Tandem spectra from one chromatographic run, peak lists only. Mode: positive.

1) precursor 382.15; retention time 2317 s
picco 105.034 int. 100
picco 249.066 int. 88
picco 134.060 int. 39
picco 364.108 int. 12
picco 250.070 int. 10
picco 382.155 int. 9
picco 106.037 int. 5
picco 338.128 int. 4
picco 95.050 int. 3
picco 351.113 int. 3
picco 106.066 int. 3
picco 365.112 int. 2
picco 135.064 int. 2
picco 77.039 int. 2
picco 233.071 int. 2
picco 323.118 int. 2
picco 134.097 int. 2
picco 339.113 int. 1

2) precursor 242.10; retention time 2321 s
picco 210.076 int. 100
picco 225.066 int. 11
picco 211.080 int. 7
picco 95.086 int. 5
picco 123.081 int. 4
picco 109.102 int. 4
picco 81.071 int. 3
picco 121.102 int. 3
picco 97.065 int. 3
picco 123.117 int. 3
picco 113.060 int. 3
picco 57.071 int. 2
picco 107.086 int. 2
picco 111.081 int. 2
picco 69.071 int. 2
picco 223.169 int. 2
picco 93.071 int. 2
picco 149.133 int. 2
picco 119.086 int. 2
picco 200.107 int. 2
picco 135.117 int. 2
picco 201.103 int. 2

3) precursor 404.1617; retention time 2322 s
picco 239.082 int. 100
picco 120.045 int. 71
picco 146.024 int. 14
picco 240.085 int. 10
picco 121.048 int. 4
picco 120.081 int. 3
picco 253.134 int. 2
picco 239.116 int. 2
picco 175.112 int. 2
picco 176.115 int. 2
picco 198.128 int. 2
picco 97.065 int. 2
picco 284.267 int. 2
picco 200.071 int. 2
picco 268.133 int. 2
picco 166.086 int. 2
picco 92.050 int. 2
picco 99.045 int. 2
picco 258.149 int. 2
picco 69.071 int. 1
picco 123.081 int. 1
picco 295.145 int. 1

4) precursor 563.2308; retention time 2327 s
picco 58.066 int. 100
picco 208.076 int. 73
picco 194.060 int. 72
picco 234.091 int. 24
picco 101.071 int. 20
picco 463.166 int. 19
picco 224.107 int. 16
picco 503.198 int. 15
picco 182.097 int. 13
picco 250.086 int. 13
picco 445.157 int. 13
picco 196.112 int. 12
picco 222.092 int. 12
picco 194.096 int. 11
picco 427.145 int. 10
picco 417.161 int. 9
picco 184.076 int. 8
picco 184.112 int. 8
picco 210.055 int. 8
picco 391.144 int. 7
picco 406.133 int. 6
picco 399.150 int. 6

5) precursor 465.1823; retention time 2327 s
picco 210.077 int. 100
picco 225.066 int. 50
picco 194.061 int. 19
picco 351.113 int. 11
picco 379.109 int. 11
picco 69.071 int. 5
picco 375.123 int. 5
picco 175.112 int. 5
picco 172.040 int. 4
picco 224.108 int. 3
picco 363.112 int. 3
picco 396.111 int. 3
picco 97.066 int. 3
picco 320.093 int. 2
picco 196.113 int. 2
picco 323.118 int. 2
picco 206.060 int. 2
picco 184.112 int. 2
picco 242.103 int. 2
picco 381.087 int. 2
picco 195.064 int. 2
picco 380.112 int. 1

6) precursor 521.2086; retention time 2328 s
picco 184.113 int. 100
picco 212.107 int. 73
picco 170.097 int. 12
picco 407.140 int. 9
picco 434.127 int. 9
picco 435.134 int. 9
picco 208.076 int. 8
picco 397.083 int. 8
picco 185.116 int. 7
picco 184.074 int. 7
picco 250.087 int. 6
picco 213.111 int. 6
picco 191.107 int. 6
picco 210.092 int. 6
picco 423.136 int. 5
picco 69.071 int. 5
picco 182.097 int. 5
picco 406.132 int. 5
picco 452.138 int. 5
picco 195.105 int. 5
picco 173.097 int. 5
picco 210.055 int. 5

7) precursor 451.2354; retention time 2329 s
picco 134.097 int. 100
picco 191.082 int. 16
picco 72.082 int. 14
picco 163.087 int. 9
picco 162.091 int. 6
picco 120.045 int. 5
picco 135.100 int. 4
picco 97.065 int. 4
picco 281.129 int. 3
picco 225.066 int. 2
picco 99.045 int. 2
picco 105.070 int. 2
picco 268.264 int. 2
picco 245.129 int. 2
picco 95.086 int. 2

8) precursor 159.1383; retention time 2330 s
picco 59.050 int. 100
picco 102.092 int. 13
picco 95.086 int. 7
picco 114.092 int. 4
picco 131.086 int. 4
picco 117.070 int. 4
picco 60.053 int. 3
picco 81.071 int. 3
picco 117.960 int. 3
picco 113.060 int. 3
picco 141.091 int. 2
picco 71.050 int. 2
picco 100.076 int. 2
picco 159.139 int. 2
picco 144.094 int. 2
picco 131.026 int. 2
picco 123.081 int. 2
picco 72.045 int. 2
picco 117.092 int. 2
picco 97.065 int. 2
picco 53.003 int. 2
picco 128.951 int. 2

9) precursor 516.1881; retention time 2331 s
picco 173.096 int. 100
picco 191.107 int. 47
picco 249.066 int. 22
picco 121.065 int. 12
picco 105.034 int. 9
picco 380.103 int. 8
picco 387.123 int. 7
picco 403.118 int. 7
picco 174.100 int. 7
picco 264.078 int. 7
picco 393.134 int. 5
picco 155.086 int. 4
picco 192.111 int. 4
picco 375.123 int. 4
picco 123.081 int. 4
picco 97.065 int. 2
picco 214.144 int. 2
picco 175.112 int. 2
picco 431.112 int. 2
picco 198.128 int. 2
picco 345.113 int. 2
picco 266.093 int. 2

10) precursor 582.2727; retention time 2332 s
picco 58.066 int. 100
picco 379.108 int. 71
picco 194.061 int. 65
picco 465.182 int. 31
picco 351.113 int. 30
picco 101.072 int. 25
picco 396.112 int. 23
picco 449.151 int. 23
picco 208.076 int. 17
picco 363.113 int. 13
picco 69.071 int. 12
picco 450.154 int. 11
picco 397.118 int. 11
picco 505.214 int. 11
picco 437.151 int. 11
picco 380.111 int. 10
picco 391.108 int. 10
picco 409.119 int. 9
picco 436.143 int. 9
picco 423.135 int. 8
picco 262.050 int. 7
picco 447.171 int. 7

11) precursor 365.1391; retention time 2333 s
picco 309.076 int. 100
picco 147.044 int. 40
picco 310.079 int. 12
picco 281.081 int. 5
picco 161.024 int. 5
picco 297.076 int. 4
picco 365.139 int. 3
picco 253.086 int. 3
picco 133.029 int. 2
picco 263.071 int. 2
picco 148.048 int. 2
picco 225.091 int. 2
picco 291.065 int. 2
picco 69.071 int. 2
picco 323.091 int. 1
picco 121.029 int. 1
picco 235.076 int. 1

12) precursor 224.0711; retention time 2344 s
picco 149.024 int. 100
picco 224.071 int. 51
picco 150.027 int. 15
picco 177.055 int. 12
picco 105.034 int. 8
picco 146.024 int. 7
picco 141.959 int. 3
picco 113.964 int. 3
picco 178.058 int. 2
picco 59.050 int. 2
picco 95.086 int. 2
picco 73.066 int. 2
picco 109.102 int. 2
picco 123.081 int. 1
picco 81.071 int. 1
picco 121.102 int. 1
picco 123.117 int. 1
picco 200.973 int. 1
picco 156.983 int. 1
picco 147.117 int. 1
picco 165.128 int. 1
picco 93.070 int. 1

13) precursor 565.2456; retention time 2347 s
picco 58.066 int. 100
picco 194.060 int. 69
picco 379.108 int. 60
picco 351.113 int. 40
picco 396.111 int. 19
picco 101.072 int. 19
picco 465.182 int. 15
picco 208.076 int. 13
picco 380.111 int. 12
picco 363.113 int. 12
picco 69.071 int. 11
picco 391.108 int. 8
picco 436.143 int. 7
picco 437.150 int. 7
picco 323.118 int. 7
picco 397.117 int. 6
picco 195.064 int. 6
picco 352.116 int. 6
picco 170.060 int. 5
picco 447.171 int. 5
picco 262.050 int. 5
picco 409.119 int. 5

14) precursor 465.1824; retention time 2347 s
picco 210.076 int. 100
picco 194.060 int. 93
picco 351.113 int. 56
picco 225.066 int. 53
picco 379.108 int. 48
picco 396.111 int. 18
picco 69.071 int. 17
picco 363.113 int. 14
picco 380.111 int. 10
picco 352.116 int. 9
picco 465.182 int. 8
picco 195.064 int. 7
picco 323.117 int. 6
picco 206.060 int. 6
picco 381.087 int. 6
picco 391.108 int. 5
picco 184.076 int. 5
picco 335.118 int. 5
picco 423.135 int. 5
picco 350.105 int. 5
picco 409.119 int. 4
picco 262.050 int. 4

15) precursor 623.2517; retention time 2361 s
picco 449.150 int. 100
picco 450.155 int. 22
picco 435.135 int. 19
picco 453.145 int. 16
picco 452.137 int. 14
picco 380.102 int. 13
picco 463.167 int. 13
picco 503.198 int. 11
picco 407.141 int. 10
picco 521.208 int. 10
picco 434.126 int. 9
picco 367.108 int. 8
picco 419.139 int. 7
picco 184.112 int. 6
picco 366.124 int. 6
picco 448.167 int. 6
picco 491.161 int. 6
picco 69.071 int. 5
picco 250.086 int. 5
picco 85.040 int. 5
picco 371.103 int. 5
picco 465.145 int. 5

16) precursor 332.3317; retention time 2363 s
picco 332.331 int. 100
picco 240.269 int. 28
picco 91.055 int. 24
picco 58.066 int. 6
picco 98.985 int. 5
picco 241.272 int. 3
picco 92.058 int. 1
picco 123.081 int. 1
picco 95.086 int. 1
picco 169.086 int. 1
picco 97.065 int. 1
picco 113.060 int. 1
picco 109.065 int. 1
picco 81.071 int. 1
picco 121.102 int. 1
picco 99.045 int. 1
picco 109.102 int. 1
picco 177.068 int. 1
picco 111.081 int. 1
picco 107.086 int. 1
picco 111.044 int. 1
picco 149.060 int. 1

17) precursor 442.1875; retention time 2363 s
picco 175.112 int. 100
picco 307.097 int. 22
picco 331.133 int. 20
picco 382.322 int. 10
picco 176.115 int. 8
picco 203.034 int. 6
picco 275.070 int. 5
picco 393.134 int. 4
picco 309.076 int. 4
picco 332.136 int. 4
picco 389.139 int. 4
picco 347.128 int. 3
picco 281.081 int. 3
picco 375.123 int. 3
picco 308.100 int. 3
picco 357.112 int. 3
picco 365.138 int. 3
picco 69.071 int. 3
picco 263.070 int. 3
picco 369.097 int. 3
picco 253.086 int. 2
picco 337.070 int. 2

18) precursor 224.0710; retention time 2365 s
picco 224.071 int. 100
picco 149.023 int. 53
picco 146.024 int. 14
picco 105.034 int. 13
picco 150.027 int. 9
picco 177.055 int. 6
picco 141.959 int. 2
picco 113.964 int. 1
picco 59.050 int. 1
picco 123.081 int. 1
picco 178.058 int. 1
picco 165.128 int. 1
picco 137.964 int. 1
picco 155.975 int. 1
picco 121.102 int. 1
picco 95.086 int. 1
picco 147.117 int. 1
picco 73.066 int. 1
picco 81.071 int. 1
picco 156.983 int. 1
picco 103.076 int. 1
picco 109.102 int. 1

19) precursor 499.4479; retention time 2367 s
picco 215.176 int. 100
picco 60.045 int. 30
picco 499.448 int. 24
picco 328.321 int. 21
picco 310.311 int. 18
picco 198.149 int. 15
picco 184.112 int. 12
picco 212.108 int. 12
picco 173.096 int. 11
picco 481.437 int. 9
picco 191.107 int. 9
picco 175.112 int. 8
picco 172.039 int. 7
picco 216.179 int. 6
picco 463.427 int. 6
picco 123.081 int. 4
picco 105.034 int. 4
picco 154.123 int. 4
picco 156.139 int. 3
picco 97.065 int. 3
picco 197.165 int. 3
picco 292.300 int. 3

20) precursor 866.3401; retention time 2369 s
picco 175.112 int. 100
picco 331.133 int. 24
picco 307.097 int. 18
picco 393.133 int. 13
picco 363.159 int. 8
picco 369.097 int. 7
picco 203.034 int. 6
picco 176.115 int. 5
picco 389.138 int. 5
picco 365.138 int. 4
picco 375.123 int. 4
picco 347.127 int. 3
picco 309.076 int. 3
picco 357.113 int. 2
picco 337.070 int. 2
picco 349.143 int. 2
picco 281.081 int. 2
picco 332.135 int. 2
picco 275.070 int. 2
picco 217.050 int. 2
picco 425.161 int. 2
picco 319.060 int. 1

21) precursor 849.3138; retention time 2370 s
picco 175.112 int. 100
picco 331.133 int. 19
picco 307.097 int. 16
picco 184.073 int. 10
picco 203.034 int. 6
picco 393.134 int. 5
picco 176.115 int. 5
picco 347.128 int. 3
picco 389.138 int. 3
picco 275.070 int. 3
picco 281.081 int. 3
picco 365.138 int. 3
picco 375.123 int. 3
picco 293.081 int. 3
picco 382.119 int. 3
picco 309.076 int. 3
picco 369.097 int. 2
picco 337.069 int. 2
picco 363.160 int. 2
picco 357.113 int. 2
picco 263.107 int. 2
picco 319.134 int. 2

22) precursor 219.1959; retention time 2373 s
picco 89.060 int. 100
picco 71.086 int. 39
picco 57.071 int. 36
picco 107.071 int. 28
picco 59.050 int. 9
picco 55.055 int. 4
picco 83.086 int. 4
picco 119.050 int. 3
picco 201.128 int. 3
picco 90.064 int. 2
picco 161.096 int. 2
picco 201.164 int. 2
picco 183.102 int. 2
picco 161.133 int. 2
picco 72.090 int. 2
picco 123.081 int. 2
picco 95.086 int. 2
picco 119.086 int. 2
picco 69.071 int. 2
picco 125.060 int. 2
picco 173.096 int. 1
picco 101.097 int. 1

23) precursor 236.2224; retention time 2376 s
picco 89.060 int. 100
picco 107.071 int. 69
picco 71.086 int. 31
picco 57.071 int. 18
picco 121.102 int. 3
picco 95.086 int. 2
picco 179.107 int. 2
picco 101.060 int. 2
picco 90.064 int. 2
picco 109.102 int. 2
picco 108.074 int. 2
picco 177.128 int. 2
picco 159.117 int. 2
picco 135.117 int. 2
picco 97.065 int. 1
picco 119.086 int. 1
picco 93.071 int. 1
picco 83.086 int. 1
picco 219.175 int. 1
picco 177.164 int. 1
picco 59.050 int. 1
picco 137.096 int. 1

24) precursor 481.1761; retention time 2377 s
picco 173.096 int. 100
picco 155.086 int. 18
picco 367.107 int. 14
picco 158.060 int. 11
picco 69.071 int. 11
picco 210.055 int. 9
picco 175.112 int. 8
picco 174.100 int. 7
picco 339.113 int. 7
picco 189.091 int. 6
picco 385.120 int. 5
picco 145.101 int. 4
picco 333.076 int. 4
picco 250.087 int. 4
picco 435.135 int. 4
picco 182.060 int. 4
picco 349.098 int. 4
picco 383.103 int. 4
picco 170.060 int. 3
picco 395.102 int. 3
picco 407.139 int. 3
picco 397.119 int. 3

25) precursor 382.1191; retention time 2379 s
picco 105.034 int. 100
picco 249.066 int. 83
picco 134.060 int. 39
picco 382.119 int. 28
picco 364.108 int. 12
picco 250.070 int. 9
picco 338.129 int. 5
picco 106.037 int. 4
picco 95.050 int. 3
picco 106.066 int. 2
picco 135.064 int. 2
picco 233.071 int. 2
picco 365.112 int. 2
picco 77.039 int. 1

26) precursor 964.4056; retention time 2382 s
picco 505.213 int. 100
picco 437.150 int. 56
picco 130.065 int. 47
picco 409.155 int. 41
picco 449.151 int. 29
picco 175.112 int. 28
picco 421.155 int. 26
picco 208.076 int. 20
picco 436.141 int. 14
picco 487.203 int. 13
picco 367.107 int. 12
picco 393.160 int. 11
picco 506.217 int. 11
picco 477.218 int. 10
picco 419.140 int. 9
picco 381.160 int. 9
picco 184.112 int. 8
picco 435.133 int. 8
picco 196.112 int. 8
picco 170.060 int. 8
picco 282.113 int. 8
picco 391.145 int. 8

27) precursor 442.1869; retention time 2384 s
picco 175.112 int. 100
picco 307.097 int. 15
picco 331.133 int. 14
picco 176.115 int. 8
picco 203.034 int. 6
picco 393.134 int. 4
picco 275.071 int. 3
picco 365.138 int. 3
picco 309.076 int. 3
picco 389.139 int. 3
picco 347.128 int. 2
picco 281.081 int. 2
picco 337.071 int. 2
picco 308.100 int. 2
picco 332.136 int. 2
picco 375.123 int. 2
picco 293.081 int. 2
picco 319.133 int. 2
picco 263.070 int. 2
picco 357.112 int. 2
picco 369.097 int. 2
picco 253.086 int. 2

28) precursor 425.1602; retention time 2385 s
picco 175.112 int. 100
picco 307.097 int. 13
picco 331.133 int. 10
picco 176.115 int. 8
picco 203.034 int. 7
picco 275.070 int. 6
picco 319.133 int. 4
picco 309.076 int. 3
picco 293.081 int. 3
picco 263.070 int. 3
picco 320.141 int. 3
picco 279.102 int. 3
picco 347.128 int. 3
picco 121.029 int. 2
picco 157.101 int. 2
picco 281.081 int. 2
picco 69.071 int. 2
picco 337.070 int. 2
picco 253.086 int. 2
picco 265.086 int. 2
picco 319.061 int. 2
picco 291.065 int. 2

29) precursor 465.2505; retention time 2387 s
picco 175.112 int. 100
picco 134.097 int. 52
picco 210.076 int. 18
picco 307.097 int. 16
picco 331.133 int. 13
picco 86.097 int. 12
picco 225.066 int. 10
picco 191.082 int. 6
picco 203.034 int. 6
picco 275.070 int. 5
picco 162.092 int. 3
picco 347.128 int. 3
picco 120.045 int. 3
picco 309.076 int. 3
picco 163.087 int. 3
picco 319.133 int. 3
picco 365.139 int. 3
picco 393.133 int. 3
picco 293.081 int. 3
picco 69.071 int. 3
picco 389.139 int. 2
picco 263.070 int. 2

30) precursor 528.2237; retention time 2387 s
picco 175.112 int. 100
picco 173.096 int. 31
picco 184.113 int. 21
picco 212.107 int. 18
picco 176.115 int. 14
picco 105.034 int. 14
picco 329.186 int. 12
picco 230.154 int. 11
picco 123.081 int. 10
picco 97.066 int. 6
picco 95.086 int. 5
picco 174.099 int. 5
picco 107.086 int. 4
picco 69.071 int. 4
picco 99.045 int. 4
picco 301.192 int. 4
picco 170.097 int. 4
picco 72.082 int. 4
picco 155.085 int. 4
picco 109.102 int. 4
picco 391.147 int. 3
picco 213.112 int. 3

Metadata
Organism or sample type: Aspergillus terreus
Mass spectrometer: Q Exactive
Study: FAC-MS A terreus
